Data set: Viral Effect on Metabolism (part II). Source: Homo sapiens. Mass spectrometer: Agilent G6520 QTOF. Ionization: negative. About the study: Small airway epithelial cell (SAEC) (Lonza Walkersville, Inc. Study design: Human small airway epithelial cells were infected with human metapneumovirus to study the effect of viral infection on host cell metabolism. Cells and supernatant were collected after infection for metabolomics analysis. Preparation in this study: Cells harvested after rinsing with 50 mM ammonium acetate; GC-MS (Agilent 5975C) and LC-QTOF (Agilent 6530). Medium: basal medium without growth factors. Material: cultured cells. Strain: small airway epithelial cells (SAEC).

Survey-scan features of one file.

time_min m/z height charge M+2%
12.80 477.323 1.0e3 - -
12.81 345.092 1.0e3 - -
12.81 583.346 1.0e3 - -
12.83 174.059 2.1e3 - -
12.83 435.285 1.9e3 - -
12.83 635.357 1.6e3 1 -
12.83 609.352 1.4e3 - -
12.83 253.068 1.2e3 - -
12.85 637.335 1.2e3 - -
12.85 258.921 1.1e3 - -
12.86 388.131 1.0e3 - -
12.88 489.278 3.3e3 - -
12.88 476.330 1.9e3 - -
12.88 414.253 1.6e3 - -
12.88 210.914 1.1e3 - -
12.90 222.887 2.2e3 - -
12.90 511.288 1.1e3 - -
12.91 391.247 1.5e3 - -
12.91 255.023 1.4e3 - -
12.93 249.027 3.5e3 - -
12.93 461.283 2.6e3 - -
12.93 460.297 1.2e3 - -
12.93 364.237 1.1e3 - -
12.95 607.383 2.4e3 - -
12.95 230.991 1.6e3 - -
12.95 448.266 1.3e3 - -
12.95 471.261 1.1e3 - -
12.95 665.332 1.1e3 - -
12.95 248.048 1.0e3 - -
12.95 357.169 1.0e3 - -
12.96 291.100 1.5e3 - -
12.96 351.097 1.2e3 - -
12.96 637.344 1.1e3 - -
12.98 473.282 2.3e3 - -
12.98 591.333 1.5e3 - -
12.98 82.975 1.2e3 - -
12.98 472.250 1.1e3 - -
12.98 516.283 1.0e3 - -
13.00 432.265 1.7e3 - -
13.00 450.307 1.2e3 - -
13.00 345.089 1.0e3 - -
13.01 459.310 3.1e3 - -
13.01 253.020 3.0e3 - -
13.01 285.044 2.5e3 - -
13.01 261.127 1.1e3 - -
13.01 462.277 1.1e3 - -
13.01 271.081 1.0e3 - -
13.03 263.037 1.6e3 - -
13.03 365.235 1.4e3 - -
13.03 205.051 1.3e3 - -
13.05 259.977 1.6e3 - -
13.05 225.953 1.3e3 - -
13.06 275.950 2.9e3 - -
13.06 194.005 2.6e3 - -
13.08 209.978 3.5e3 - -
13.08 115.004 3.0e3 - -
13.08 325.011 2.0e3 - -
13.08 303.023 1.5e3 - -
13.08 114.020 1.0e3 - -
13.10 287.049 3.0e3 - -
13.10 88.041 1.6e3 - -
13.13 361.002 2.9e3 - -
13.13 305.939 2.9e3 - -
13.13 345.023 1.6e3 - -
13.13 345.932 1.3e3 - -
13.13 329.959 1.2e3 - -
13.15 239.968 3.2e3 - -
13.15 323.046 3.0e3 - -
13.15 230.990 1.6e3 - -
13.15 415.010 1.6e3 - -
13.15 241.217 1.4e3 - -
13.16 250.029 1.5e3 - -
13.16 204.004 1.5e3 - -
13.16 508.054 1.5e3 - -
13.16 430.984 1.5e3 - -
13.16 530.037 1.3e3 - -
13.18 597.983 1.2e3 - -
13.20 538.043 2.9e3 1 -
13.20 528.080 1.6e3 - -
13.20 751.038 1.3e3 - -
13.20 729.060 1.0e3 - -
13.21 582.007 2.0e3 - -
13.21 566.034 1.8e3 - -
13.21 266.003 1.8e3 - -
13.21 506.091 1.2e3 - -
13.21 751.043 1.1e3 - -
13.21 767.018 1.0e3 - -
13.23 522.069 3.3e3 1 -
13.23 338.062 2.8e3 - -
13.23 228.046 1.9e3 - -
13.23 1054.102 1.4e3 1 -
13.23 687.104 1.3e3 - -
13.23 1022.152 1.2e3 1 -
13.23 1076.086 1.0e3 1 -
13.25 1038.126 2.2e3 1 -
13.25 576.005 2.1e3 - -
13.25 241.965 1.1e3 - -
13.25 1060.109 1.0e3 - -
13.26 406.966 2.1e3 - -
13.26 747.044 1.8e3 1 -
13.26 885.066 1.8e3 - -
13.26 769.025 1.4e3 - -
13.26 753.047 1.0e3 - -
13.26 809.155 1.0e3 - -
13.28 769.019 1.6e3 - -
13.28 430.980 1.4e3 - -
13.30 273.992 2.4e3 - -
13.31 329.094 1.0e3 - -
13.33 329.959 1.3e3 - -
13.33 724.071 1.1e3 1 -
13.35 722.040 2.0e3 1 -
13.36 182.045 1.8e3 - -
13.36 263.036 1.3e3 - -
13.38 476.332 2.1e3 - -
13.38 182.043 1.9e3 - -
13.38 501.263 1.0e3 - -
13.38 198.016 1.0e3 - -
13.40 488.280 1.6e3 - -
13.40 140.942 1.0e3 - -
13.41 263.103 1.2e3 - -
13.41 445.283 1.1e3 - -
13.41 663.345 1.1e3 - -
13.41 342.826 1.1e3 - -
13.43 136.937 1.8e3 - -
13.43 260.881 1.7e3 - -
13.43 475.299 1.6e3 - -
13.43 583.343 1.2e3 - -
13.43 345.088 1.1e3 - -
13.45 514.299 2.4e3 - -
13.45 176.982 1.2e3 - -
13.45 446.251 1.1e3 - -
13.46 487.282 3.3e3 - -
13.46 463.275 1.9e3 - -
13.46 406.244 1.0e3 - -
13.48 325.018 1.6e3 - -
13.48 444.247 1.1e3 - -
13.48 516.288 1.1e3 - -
13.48 540.311 1.0e3 - -
13.50 408.280 2.4e3 - -
13.50 488.282 2.3e3 - -
13.50 365.237 1.5e3 - -
13.50 472.256 1.4e3 - -
13.50 310.876 1.2e3 - -
13.50 450.314 1.1e3 - -
13.50 474.267 1.1e3 - -
13.50 72.970 1.0e3 - -
13.51 244.906 1.9e3 - -
13.51 274.051 1.7e3 - -
13.51 503.278 1.4e3 - -
13.51 391.250 1.4e3 - -
13.51 205.053 1.3e3 - -
13.51 330.985 1.2e3 - -
13.51 154.062 1.1e3 - -
13.53 285.046 2.8e3 - -
13.53 489.280 2.8e3 - -
13.53 582.368 1.9e3 - -
13.53 515.292 1.7e3 - -
13.53 517.284 1.5e3 - -
13.53 196.995 1.3e3 - -
13.53 414.254 1.2e3 - -
13.53 663.353 1.2e3 - -
13.53 529.286 1.0e3 - -
13.55 599.376 1.7e3 - -
13.55 591.334 1.4e3 - -
13.55 471.259 1.3e3 - -
13.55 351.094 1.2e3 - -
13.55 516.296 1.1e3 - -
13.56 435.285 2.3e3 - -
13.56 347.210 1.6e3 - -
13.56 248.048 1.2e3 - -
13.58 432.264 1.7e3 - -
13.58 192.069 1.2e3 - -
13.58 262.076 1.2e3 - -
13.58 263.104 1.1e3 - -
13.60 258.921 1.1e3 - -
13.61 118.952 1.2e3 - -
13.61 608.382 1.1e3 - -
13.63 95.962 1.7e3 - -
13.63 123.993 1.6e3 - -
13.63 263.039 1.4e3 - -
13.63 609.353 1.4e3 1 -
13.63 174.955 1.3e3 - -
13.63 450.308 1.3e3 - -
13.63 635.359 1.3e3 1 -
13.63 364.238 1.2e3 - -
13.63 444.242 1.2e3 - -
13.63 418.254 1.0e3 - -
13.65 274.053 1.7e3 - -
13.65 261.127 1.2e3 - -
13.65 152.014 1.1e3 - -
13.66 78.960 3.2e3 - -
13.66 461.282 2.7e3 - -
13.66 167.036 1.8e3 - -
13.66 448.268 1.5e3 - -
13.66 334.146 1.1e3 - -
13.66 271.082 1.0e3 - -
13.68 470.253 1.6e3 - -
13.68 260.009 1.3e3 - -
13.68 662.365 1.1e3 - -
13.70 61.989 1.5e3 - -
13.70 530.964 1.4e3 - -
13.70 638.950 1.4e3 - -
13.71 588.953 2.6e3 - -
13.71 503.276 1.3e3 - -
13.71 472.249 1.2e3 - -
13.71 82.975 1.1e3 - -
13.71 490.290 1.1e3 - -
13.71 531.288 1.0e3 - -
13.73 447.273 2.9e3 - -
13.73 365.231 1.3e3 - -
13.73 255.023 1.3e3 - -
13.73 460.301 1.2e3 - -
13.73 583.349 1.1e3 - -
13.75 232.924 1.5e3 - -
13.75 517.280 1.5e3 - -
13.75 180.953 1.2e3 - -
13.76 473.282 2.4e3 - -
13.76 291.100 1.7e3 - -
13.76 334.142 1.3e3 - -
13.76 624.407 1.0e3 - -
13.78 607.382 2.5e3 - -
13.78 480.969 2.2e3 - -
13.78 463.279 1.6e3 - -
13.78 418.256 1.4e3 - -
13.78 310.878 1.3e3 - -
13.78 173.959 1.3e3 - -
13.78 194.941 1.1e3 - -
13.78 497.277 1.1e3 - -
13.80 430.972 2.6e3 - -
13.80 538.957 2.6e3 - -
13.80 202.054 2.4e3 - -
13.80 255.026 1.2e3 - -
13.81 249.024 3.3e3 - -
13.81 449.290 2.5e3 - -
13.81 165.020 2.2e3 - -
13.81 263.037 1.6e3 - -
13.81 263.101 1.1e3 - -
13.83 174.059 2.0e3 - -
13.83 476.331 1.9e3 - -
13.83 220.065 1.8e3 - -
13.83 513.289 1.4e3 - -
13.83 414.252 1.3e3 - -
13.83 380.976 1.3e3 - -
13.83 462.278 1.2e3 - -
13.83 608.378 1.2e3 - -
13.83 130.994 1.1e3 - -
13.83 511.264 1.0e3 - -
13.88 193.066 2.8e3 - -
13.88 449.311 2.5e3 - -
13.88 96.976 2.0e3 - -
13.88 236.874 1.9e3 - -
13.88 475.322 1.7e3 - -
13.88 432.287 1.5e3 - -
13.88 171.149 1.5e3 - -
13.88 599.405 1.4e3 - -
13.88 310.893 1.4e3 - -
13.88 635.389 1.3e3 1 -
13.88 180.962 1.1e3 - -
13.88 665.366 1.1e3 - -
13.88 624.431 1.0e3 - -
13.90 146.056 3.1e3 - -
13.90 514.323 2.0e3 - -
13.90 116.080 2.0e3 - -
13.90 174.070 1.9e3 - -
13.90 291.117 1.6e3 - -
13.90 609.385 1.5e3 - -
13.90 181.001 1.4e3 - -
13.90 258.935 1.2e3 - -
13.90 61.994 1.2e3 - -
13.90 472.278 1.1e3 - -
13.90 495.296 1.1e3 - -
13.91 116.969 2.4e3 - -
13.91 488.986 2.3e3 - -
13.91 132.944 2.0e3 - -
13.91 145.106 1.8e3 - -
13.91 391.268 1.5e3 - -
13.91 414.273 1.4e3 - -
13.91 280.998 1.3e3 - -
13.91 131.002 1.1e3 - -
13.93 390.273 3.5e3 - -
13.93 447.296 2.9e3 - -
13.93 607.411 2.7e3 - -
13.93 313.096 2.5e3 - -
13.93 276.142 2.2e3 - -
13.93 157.133 1.9e3 - -
13.93 380.996 1.8e3 - -
13.93 326.868 1.8e3 - -
13.93 209.080 1.7e3 - -
13.93 365.243 1.5e3 - -
13.93 222.902 1.5e3 - -
13.93 143.116 1.5e3 - -
13.95 285.113 3.4e3 1 -
13.95 459.332 3.1e3 1 -
13.95 121.038 2.5e3 - -
13.95 60.998 1.5e3 - -
13.95 342.843 1.5e3 - -
13.95 197.005 1.5e3 - -
13.95 503.304 1.4e3 - -
13.95 325.035 1.3e3 - -
13.95 318.164 1.2e3 - -
13.98 431.272 1.1e3 - -
14.00 244.905 2.1e3 - -
14.00 276.122 1.6e3 - -
14.00 274.103 1.5e3 - -
14.00 471.266 1.3e3 - -
14.00 96.970 1.1e3 - -
14.03 236.862 2.7e3 - -
14.03 174.059 2.3e3 - -
14.03 196.993 1.5e3 - -
14.03 365.235 1.4e3 - -
14.03 503.280 1.2e3 - -
14.03 271.080 1.1e3 - -
14.05 475.299 1.5e3 - -
14.05 194.939 1.2e3 - -
14.06 473.284 2.5e3 - -
14.06 391.248 1.5e3 - -
14.06 517.282 1.3e3 - -
14.06 474.272 1.2e3 - -
14.06 444.246 1.1e3 - -
14.06 82.975 1.0e3 - -
14.08 471.261 1.1e3 - -
14.08 446.248 1.0e3 - -
14.10 662.371 1.1e3 - -
14.11 304.169 1.6e3 - -
14.11 291.104 1.5e3 - -
14.11 460.304 1.5e3 - -
14.11 342.824 1.4e3 - -
14.13 489.279 2.9e3 - -
14.13 271.024 1.7e3 - -
14.13 209.069 1.6e3 - -
14.13 276.855 1.6e3 - -
14.13 497.277 1.1e3 - -
14.13 445.050 1.0e3 - -
14.15 432.264 1.6e3 - -
14.15 414.252 1.4e3 - -
14.15 472.256 1.2e3 - -
14.16 222.889 1.2e3 - -
14.18 205.052 1.7e3 - -
14.18 490.296 1.1e3 - -
14.20 326.851 1.6e3 - -
14.20 130.993 1.2e3 - -
14.20 780.028 1.0e3 - -
14.21 289.114 2.0e3 - -
14.21 230.993 1.7e3 - -
14.21 235.181 1.4e3 - -
14.21 192.070 1.3e3 - -
14.21 140.941 1.3e3 - -
14.21 583.350 1.3e3 - -
14.23 60.994 1.9e3 - -
14.23 463.281 1.7e3 - -
14.23 365.230 1.7e3 - -
14.23 261.127 1.4e3 - -
14.23 474.279 1.1e3 - -
14.23 513.291 1.1e3 - -
14.23 206.913 1.1e3 - -
14.25 347.211 1.5e3 - -
14.25 608.383 1.3e3 - -
14.25 662.366 1.1e3 - -
14.25 404.233 1.0e3 - -
14.26 285.044 3.3e3 - -
14.26 222.891 1.1e3 - -
14.26 199.170 1.0e3 - -
14.28 609.353 1.5e3 - -
14.28 592.329 1.2e3 - -
14.28 472.261 1.1e3 - -
14.30 459.310 3.3e3 - -
14.30 202.054 2.4e3 - -
14.30 72.970 1.1e3 - -
14.30 592.335 1.1e3 - -
14.31 271.084 1.2e3 - -
14.33 445.281 1.5e3 - -
14.33 448.266 1.5e3 - -
14.33 262.077 1.2e3 - -
14.33 334.144 1.1e3 - -
14.33 529.289 1.1e3 - -
14.35 461.286 2.4e3 - -
14.35 330.981 1.4e3 - -
14.35 583.348 1.3e3 - -
14.36 116.072 1.9e3 - -
14.36 339.033 1.3e3 - -
14.36 255.024 1.2e3 - -
14.38 365.235 1.5e3 - -
14.40 418.252 1.3e3 - -
14.40 375.180 1.1e3 - -
14.40 210.915 1.0e3 - -
14.41 232.921 1.8e3 - -
14.41 258.041 1.2e3 - -
14.43 488.285 1.8e3 - -
14.43 364.237 1.4e3 - -
14.43 513.287 1.2e3 - -
14.43 194.939 1.2e3 - -
14.45 417.269 1.6e3 - -
14.45 351.095 1.3e3 - -
14.45 472.252 1.1e3 - -
14.45 255.026 1.0e3 - -
14.45 511.261 1.0e3 - -
14.46 271.021 1.6e3 - -
14.46 517.289 1.3e3 - -
14.46 180.990 1.2e3 - -
14.46 261.125 1.1e3 - -
